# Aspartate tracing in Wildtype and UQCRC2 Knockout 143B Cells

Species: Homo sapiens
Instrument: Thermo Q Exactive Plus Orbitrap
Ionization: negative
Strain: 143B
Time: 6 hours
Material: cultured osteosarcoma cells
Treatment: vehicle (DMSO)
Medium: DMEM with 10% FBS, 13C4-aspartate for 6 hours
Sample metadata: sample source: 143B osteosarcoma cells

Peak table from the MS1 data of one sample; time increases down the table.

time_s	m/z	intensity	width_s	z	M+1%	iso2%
634	489.076	4.3e4	13	-	-	-
634	151.075	3.9e4	82	-	-	-
634	181.086	3.7e4	175	-	-	-
634	84.008	3.7e4	67	-	-	-
634	643.290	3.6e4	16	1	37	-
634	125.034	3.3e4	7	-	-	-
634	179.019	3.0e4	17	-	-	-
634	152.070	2.7e4	15	-	-	-
634	423.042	2.4e4	15	-	-	-
634	191.107	2.4e4	13	-	-	-
634	241.059	2.4e4	7	-	-	-
634	403.008	1.2e5	13	1	20	-
634	615.259	7.0e4	15	1	36	11
634	501.227	2.8e4	16	1	27	-
634	563.113	2.3e4	12	-	-	-
636	325.065	3.7e4	12	-	-	-
636	545.102	3.6e4	10	1	25	-
636	126.055	3.6e4	35	-	-	-
636	100.039	3.4e4	29	-	-	-
636	149.060	2.9e4	20	-	-	-
636	119.034	2.8e4	13	-	-	-
636	72.008	2.7e4	10	-	-	-
636	157.131	2.7e4	10	-	-	-
636	306.092	2.3e4	15	-	-	-
637	156.065	4.3e4	101	-	-	-
637	443.097	2.2e4	12	-	-	-
637	373.065	2.2e4	9	-	-	-
637	183.066	2.2e4	6	-	-	-
638	276.895	4.5e4	32	-	-	-
638	186.157	2.7e4	15	-	-	-
638	93.036	2.6e4	15	-	-	-
639	336.887	5.5e4	58	-	-	-
639	338.988	4.9e4	13	-	-	-
640	274.872	1.8e5	66	-	-	-
640	139.006	6.6e4	38	-	-	-
640	144.073	3.8e4	17	-	-	-
640	138.946	3.7e4	41	-	-	-
640	135.970	3.6e4	15	-	-	-
640	196.928	3.6e4	41	-	-	-
640	220.899	3.3e4	31	-	-	-
640	402.010	3.2e4	17	-	-	-
640	164.107	2.3e4	19	-	-	-
640	82.953	2.2e4	10	-	-	-
641	125.899	1.1e5	17	-	-	-
641	198.904	5.4e4	36	-	-	-
641	108.020	3.6e4	9	-	-	-
641	137.034	3.2e4	12	-	-	-
641	132.867	2.9e4	19	-	-	-
641	158.943	2.7e4	6	-	-	-
641	109.028	2.5e4	6	-	-	-
641	198.113	2.4e4	16	-	-	-
643	336.875	3.4e4	71	-	-	-
643	195.138	3.0e4	12	-	-	-
643	294.893	2.7e4	41	-	-	-
643	318.864	2.5e4	20	-	-	-
643	242.015	2.3e4	16	-	-	-
643	392.870	2.3e4	38	-	-	-
644	261.072	7.6e4	15	-	-	-
644	289.068	7.5e4	12	1	17	-
644	252.924	7.2e4	32	-	-	-
644	328.058	5.1e4	143	-	-	-
644	170.899	2.4e4	13	-	-	-
644	523.998	2.3e4	39	-	-	-
645	271.057	6.0e4	12	1	12	-
646	80.964	9.2e4	9	-	-	-
646	118.950	6.5e4	137	-	-	-
647	216.915	1.2e5	48	-	-	-
647	234.913	1.2e5	51	-	-	-
647	238.897	6.9e4	36	1	9	21
647	352.849	4.1e4	54	-	-	-
647	168.049	3.8e4	61	-	-	-
647	76.990	2.8e4	31	-	-	-
647	113.096	2.8e4	22	-	-	-
647	105.054	2.7e4	16	-	-	-
647	212.834	2.7e4	23	-	-	-
647	352.861	2.3e4	42	-	-	-
649	118.997	9.3e4	16	-	-	-
649	157.116	6.7e4	25	-	-	-
649	312.891	4.0e4	23	-	-	-
649	105.018	3.6e4	52	-	-	-
649	158.128	3.1e4	17	-	-	-
649	214.926	3.0e4	6	-	-	-
649	158.943	2.8e4	20	-	-	-
649	177.091	2.4e4	16	-	-	-
650	338.066	1.5e5	13	1	11	-
650	214.832	3.1e4	17	-	-	-
650	187.106	2.4e4	10	-	-	-
652	77.968	3.2e4	25	-	-	-
652	137.949	2.9e4	16	-	-	-
653	99.080	2.4e4	15	-	-	-
655	157.116	6.9e4	15	-	-	-
655	120.055	3.4e4	6	-	-	-
655	186.084	2.6e4	17	-	-	-
655	141.018	2.6e4	25	-	-	-
655	72.008	2.4e4	6	-	-	-
656	614.155	1.3e5	13	-	-	-
656	610.113	2.5e4	13	-	-	-
656	305.570	8.6e4	15	1	17	-
656	333.028	2.8e4	17	-	-	-
656	304.061	2.8e4	18	-	-	-
